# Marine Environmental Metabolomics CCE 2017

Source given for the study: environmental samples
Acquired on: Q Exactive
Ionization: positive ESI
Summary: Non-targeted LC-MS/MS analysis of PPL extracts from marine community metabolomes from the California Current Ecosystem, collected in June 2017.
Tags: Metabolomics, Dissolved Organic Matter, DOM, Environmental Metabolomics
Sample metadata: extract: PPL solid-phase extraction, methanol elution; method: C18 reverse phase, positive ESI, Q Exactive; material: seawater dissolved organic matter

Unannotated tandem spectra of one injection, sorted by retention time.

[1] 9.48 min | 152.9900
{"MZ": [79.997,88.004,88.952,89.002,97.010,98.007,100.014,101.011,106.963,111.968,112.018,115.964,117.959,118.968,129.979,135.970,140.975], "y": [5,12,20,76,7,48,15,12,5,100,20,5,24,4,56,15,9]}

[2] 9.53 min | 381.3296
{"MZ": [95.016,113.017,129.048,131.027,145.043,147.022,345.271,347.287,363.319,365.298,381.330], "y": [1,2,14,2,18,2,1,3,7,3,100]}

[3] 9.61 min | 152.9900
{"MZ": [79.997,88.004,88.952,89.002,97.009,97.065,98.007,100.014,101.011,111.968,112.018,115.964,117.959,118.967,129.979,133.974,135.970,140.975], "y": [7,15,19,100,7,3,57,22,12,98,28,5,28,5,47,4,17,12]}

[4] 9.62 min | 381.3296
{"MZ": [95.016,113.016,129.048,131.027,145.043,147.022,347.288,363.319,365.298,381.330], "y": [1,1,14,2,20,1,3,7,4,100]}

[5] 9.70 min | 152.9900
{"MZ": [79.997,88.004,88.952,89.002,97.009,98.007,100.014,101.011,106.963,111.968,112.018,115.964,117.959,118.967,129.979,133.975,135.970,140.975], "y": [5,17,19,100,5,58,20,14,4,82,29,5,29,6,43,4,18,11]}

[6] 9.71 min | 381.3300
{"MZ": [129.048,145.043,171.063,173.078,347.288,363.319,365.298,381.330], "y": [15,19,81,13,3,7,4,100]}

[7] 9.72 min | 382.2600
{"MZ": [113.016,129.048,130.048,131.027,145.043,146.044,147.022,171.063,172.066,173.079,174.082,346.275,348.292,364.322,366.300,382.265], "y": [1,8,2,2,14,4,1,21,10,3,1,1,3,8,4,100]}

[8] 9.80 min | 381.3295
{"MZ": [95.016,113.017,129.048,131.027,145.043,147.022,345.273,347.288,363.319,365.298,381.330], "y": [1,1,14,3,18,1,1,3,7,4,100]}

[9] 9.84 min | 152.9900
{"MZ": [79.997,88.004,88.952,89.002,97.010,98.007,100.014,101.011,106.963,109.019,111.968,112.018,115.964,117.959,118.968,129.979,133.974,135.970,140.975], "y": [5,16,14,100,8,63,21,13,4,4,70,26,5,30,5,34,4,17,12]}

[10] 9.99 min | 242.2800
{"MZ": [85.101,113.964,115.979,131.974,141.959,148.977,149.985,150.099,159.969,177.980,178.094,184.038,196.105,197.170,199.004,200.995,224.100], "y": [81,8,23,76,7,15,36,18,92,100,7,4,17,4,24,6,15]}

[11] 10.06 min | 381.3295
{"MZ": [95.016,113.017,129.048,131.027,145.043,147.022,345.273,347.288,363.319,365.298,381.330], "y": [1,2,14,2,19,1,1,3,8,4,100]}

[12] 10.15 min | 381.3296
{"MZ": [95.016,113.016,129.048,131.027,145.043,147.022,347.288,363.319,365.298,381.330], "y": [1,1,14,3,18,2,3,7,4,100]}

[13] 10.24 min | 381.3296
{"MZ": [95.016,113.016,129.048,131.027,145.043,147.022,345.272,347.288,363.319,365.298,381.330], "y": [1,1,14,2,19,1,1,3,7,4,100]}

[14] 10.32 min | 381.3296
{"MZ": [95.016,113.016,129.048,131.027,145.043,147.022,345.273,347.288,363.319,365.299,381.330], "y": [1,2,15,3,19,1,1,3,7,4,100]}

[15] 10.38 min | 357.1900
{"MZ": [83.086,185.154,233.026,275.037,293.047,316.064,327.178,357.190], "y": [4,8,8,9,21,3,86,100]}

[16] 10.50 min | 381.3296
{"MZ": [95.016,113.016,129.048,131.027,145.043,147.022,345.273,347.288,363.319,365.298,381.330], "y": [1,2,15,2,19,2,1,3,7,4,100]}

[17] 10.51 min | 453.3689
{"MZ": [199.072,437.338,453.369], "y": [14,100,67]}

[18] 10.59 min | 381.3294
{"MZ": [95.016,113.016,129.048,131.027,145.043,147.022,345.273,347.288,363.319,365.298,381.330], "y": [1,1,13,2,19,2,1,3,7,4,100]}

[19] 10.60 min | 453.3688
{"MZ": [199.072,437.338,453.369], "y": [13,100,69]}

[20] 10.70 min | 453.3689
{"MZ": [185.056,199.072,437.338,453.369], "y": [3,12,100,69]}

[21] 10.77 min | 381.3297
{"MZ": [95.016,113.017,129.048,131.027,145.043,147.022,345.273,347.288,363.320,365.299,381.330], "y": [1,1,13,2,18,1,1,3,7,4,100]}

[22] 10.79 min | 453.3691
{"MZ": [199.072,437.338,453.369], "y": [13,100,75]}

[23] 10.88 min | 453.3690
{"MZ": [199.072,437.338,453.369], "y": [11,100,73]}

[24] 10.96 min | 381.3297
{"MZ": [89.060,95.016,113.016,129.048,131.027,145.043,147.022,345.272,347.288,363.319,365.298,381.330], "y": [1,1,1,13,2,17,1,1,2,6,4,100]}

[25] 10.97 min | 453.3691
{"MZ": [199.072,437.338,453.369], "y": [12,100,64]}

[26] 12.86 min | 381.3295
{"MZ": [95.016,113.017,129.048,131.028,145.043,147.022,347.288,363.319,365.299,381.330], "y": [1,1,13,3,18,1,2,6,4,100]}

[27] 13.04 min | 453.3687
{"MZ": [199.072,371.163,437.338,453.369], "y": [12,4,100,70]}

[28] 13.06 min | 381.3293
{"MZ": [95.016,113.016,129.048,131.027,145.043,147.022,345.271,347.288,363.319,365.298,381.330], "y": [1,1,14,3,18,2,1,3,7,4,100]}

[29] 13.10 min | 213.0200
{"MZ": [80.932,84.960,88.953,89.906,113.017,113.964,121.958,127.969,129.048,130.933,130.958,131.027,131.974,139.968,143.997,145.043,147.022,147.945,148.943,148.969,148.978,159.969,162.993,166.954,166.978,171.984,179.100,186.009,195.131,197.110,207.967,213.020], "y": [3,12,6,8,4,9,24,5,49,14,31,15,5,6,5,90,8,6,34,81,15,4,100,5,9,10,15,5,52,26,4,56]}

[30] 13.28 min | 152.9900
{"MZ": [88.952,89.002,98.007,106.963,111.968,117.960,129.979], "y": [22,13,7,5,100,4,51]}
